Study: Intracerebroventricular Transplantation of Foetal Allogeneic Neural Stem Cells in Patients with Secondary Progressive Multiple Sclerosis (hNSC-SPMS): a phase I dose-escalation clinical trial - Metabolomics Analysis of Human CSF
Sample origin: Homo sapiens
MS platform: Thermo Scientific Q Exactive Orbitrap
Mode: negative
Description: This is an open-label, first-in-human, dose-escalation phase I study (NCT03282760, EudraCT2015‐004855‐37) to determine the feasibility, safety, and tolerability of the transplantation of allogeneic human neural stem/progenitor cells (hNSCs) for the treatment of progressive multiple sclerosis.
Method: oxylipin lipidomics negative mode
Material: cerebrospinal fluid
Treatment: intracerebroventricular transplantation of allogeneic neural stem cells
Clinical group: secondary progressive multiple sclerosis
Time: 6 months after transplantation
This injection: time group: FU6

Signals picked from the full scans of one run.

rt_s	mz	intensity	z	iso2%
69	119.0604	4.8e4	-	-
69	222.0884	4.0e4	-	-
69	154.9464	2.3e4	-	-
69	190.0618	2.2e4	-	-
70	164.9563	5.0e4	-	-
70	161.0713	3.6e4	-	-
70	191.0567	3.0e4	-	-
70	183.0665	2.4e4	-	-
70	657.1587	2.2e4	-	-
70	244.9977	4.5e4	-	-
70	179.0931	4.0e4	-	-
70	256.1207	2.4e4	-	-
70	172.8294	2.3e4	-	-
71	186.9290	3.7e4	-	-
71	245.9834	2.7e4	-	-
71	122.0713	2.2e4	-	-
71	212.0020	3.1e4	-	-
71	446.0856	2.5e4	-	-
71	111.0552	5.6e4	-	-
71	168.8356	2.6e4	-	-
72	121.0590	2.2e4	-	-
72	125.0710	2.1e5	-	-
72	132.9224	6.0e4	-	-
72	114.9351	5.1e4	-	-
72	226.0068	3.3e4	-	-
72	205.0980	2.3e4	-	-
73	143.0453	1.0e5	-	-
73	197.0426	5.5e4	-	-
73	187.0138	3.7e4	-	-
73	170.0816	2.5e4	-	-
73	213.0776	2.3e4	-	-
73	108.0555	2.2e4	-	-
73	149.0348	2.2e4	-	-
73	225.0075	2.3e5	-	-
73	152.0708	2.8e4	-	-
73	227.0041	2.7e4	-	-
73	237.0994	2.1e4	-	-
73	105.9346	2.5e4	-	-
74	117.0447	2.2e4	-	-
75	327.9744	2.3e4	-	-
75	169.0976	6.7e4	-	-
75	225.8972	4.4e4	-	-
75	139.0867	2.9e4	-	-
75	502.8477	2.5e4	-	-
75	132.0656	2.4e4	-	-
75	446.0855	2.2e4	-	-
76	179.0708	2.6e4	-	-
76	397.8885	2.5e4	-	-
76	221.8423	2.3e4	-	-
76	177.1027	2.2e4	-	-
76	283.2647	2.2e4	-	-
76	150.9820	5.0e4	-	-
76	210.9500	2.3e4	-	-
76	227.0933	2.2e4	-	-
77	129.0449	2.2e4	-	-
77	146.9225	6.8e4	-	-
77	209.8335	2.7e4	-	-
77	159.8779	2.4e4	-	-
77	213.1131	2.3e4	-	-
77	141.9116	2.3e4	-	-
78	158.8923	4.1e4	-	-
78	207.1136	3.5e4	-	-
79	156.9985	3.2e4	-	-
79	660.0010	2.3e4	-	-
79	178.9772	2.1e5	-	-
79	297.9012	3.3e4	-	-
79	176.9979	3.2e4	-	-
79	363.8907	2.4e4	-	-
79	186.1131	1.1e5	-	-
79	204.9932	2.8e4	-	-
79	257.1760	2.2e4	-	-
79	297.8276	2.2e4	-	-
80	258.9162	3.0e4	-	-
80	365.8884	3.0e4	-	-
80	129.8661	2.4e4	-	-
80	118.9651	2.2e4	-	-
80	131.0703	1.1e5	-	-
80	227.9126	2.5e4	-	-
80	182.9208	2.2e4	-	-
80	132.0445	2.2e4	-	-
80	122.0600	2.2e4	-	-
81	131.0353	8.2e4	-	-
81	255.1352	3.3e4	-	-
81	163.8461	3.2e4	-	-
81	281.9685	2.2e4	-	-
81	206.9724	5.3e4	-	-
81	181.0614	2.2e4	-	-
81	229.8742	3.3e4	-	-
81	161.8491	2.8e4	-	-
81	172.8672	2.2e4	-	-
82	113.0708	3.2e5	-	-
82	217.8656	2.9e4	-	-
82	132.0656	2.8e4	-	-
82	223.1087	2.7e4	-	-
82	271.2283	2.2e4	-	-
82	346.8804	2.2e4	-	-
82	161.8933	4.2e4	-	-
82	215.8684	3.6e4	-	-
82	511.1169	2.5e4	-	-
83	152.9777	6.4e4	-	-
83	258.9789	2.5e4	-	-
83	394.8912	2.2e4	-	-
83	197.9020	5.1e4	-	-
83	596.0108	3.5e4	-	-
83	146.0814	4.0e4	-	-
83	152.8942	2.7e4	-	-
83	134.9869	2.4e4	-	-
83	299.0443	2.3e4	-	-
83	212.9158	2.3e4	-	-
83	254.9268	2.2e4	-	-
84	218.9470	2.4e4	-	-
84	163.9406	2.3e4	-	-
84	233.9467	6.5e4	-	-
84	186.8992	3.0e4	-	-
84	178.9933	2.2e4	-	-
84	246.1250	2.2e4	-	-
85	190.9279	2.4e5	-	-
85	144.9424	2.3e4	-	-
85	140.0820	3.0e4	-	-
85	352.8546	2.9e4	-	-
85	310.8548	2.9e4	-	-
85	225.0014	2.3e4	-	-
85	150.9147	2.3e4	-	-
86	127.0866	2.0e5	-	-
86	146.9225	6.9e4	-	-
86	248.1407	3.1e4	-	-
86	166.0866	2.9e4	-	-
86	225.0317	2.4e4	-	-
87	210.1246	2.8e4	-	-
87	213.1242	2.5e4	-	-
87	154.9953	2.2e4	-	-
87	184.0974	3.4e4	-	-
87	209.1293	2.8e4	-	-
88	188.9487	8.4e4	-	-
88	225.1244	3.4e4	-	-
88	189.0076	2.8e4	-	-
88	311.9431	2.1e5	-	-
88	327.8622	9.4e4	-	-
88	302.9960	5.8e4	-	-
88	331.8561	3.7e4	-	-
88	330.9536	2.2e4	-	-
88	263.1518	2.2e4	-	-
89	411.9591	2.4e5	-	-
89	337.8910	5.1e4	-	-
89	283.9480	4.6e4	-	-
89	302.9222	4.6e4	-	-
89	328.9952	4.1e4	-	-
89	319.9246	2.6e4	-	-
89	196.8847	2.3e4	-	-
89	146.9603	1.6e5	-	-
89	329.8592	8.9e4	-	-
89	291.8852	8.9e4	-	-
89	301.9142	8.7e4	-	-
89	479.9706	5.4e4	-	-
89	293.8825	5.2e4	-	-
89	347.9198	4.5e4	-	-
89	423.9335	2.2e4	-	-
89	312.9511	2.6e5	1	-
89	284.9558	5.4e4	-	-
89	255.9529	4.9e4	-	-
89	303.9114	3.4e4	-	-
89	146.0239	2.7e4	-	-
89	461.9099	2.6e4	-	-
90	329.9537	1.8e5	-	-
90	167.0194	1.1e5	-	-
90	357.9487	1.0e5	-	-
90	355.9693	8.0e4	-	-
90	403.9724	6.2e4	-	-
90	168.1135	5.2e4	-	-
90	412.9604	4.2e4	-	-
90	459.9135	3.6e4	-	-
90	469.9417	3.2e4	-	-
90	357.9657	3.0e4	-	-
90	172.0973	2.9e4	-	-
90	301.9586	2.7e4	-	-
90	393.9436	2.1e4	-	-
90	213.0254	2.6e5	-	-
90	300.9999	7.3e4	-	-
90	315.9489	4.5e4	-	-
90	339.8879	4.1e4	-	-
90	205.0980	2.7e4	-	-
90	194.9239	2.5e4	-	-
90	347.9369	2.5e4	-	-
90	214.0247	2.2e4	-	-
91	345.9404	3.6e4	-	-
91	407.9309	2.7e4	-	-
91	153.1025	7.7e4	-	-
91	447.9182	2.9e4	-	-
91	175.0871	2.2e4	-	-
92	271.2283	2.3e4	-	-
92	283.2647	2.1e4	-	-
92	155.0818	1.4e5	-	-
92	144.0657	3.8e4	-	-
92	234.1248	3.6e4	-	-
92	128.0706	2.9e4	-	-
92	190.9493	2.3e4	-	-
92	204.9932	2.3e4	-	-
93	108.0443	6.7e4	-	-
93	236.1405	4.5e4	-	-
93	196.8942	4.2e4	-	-
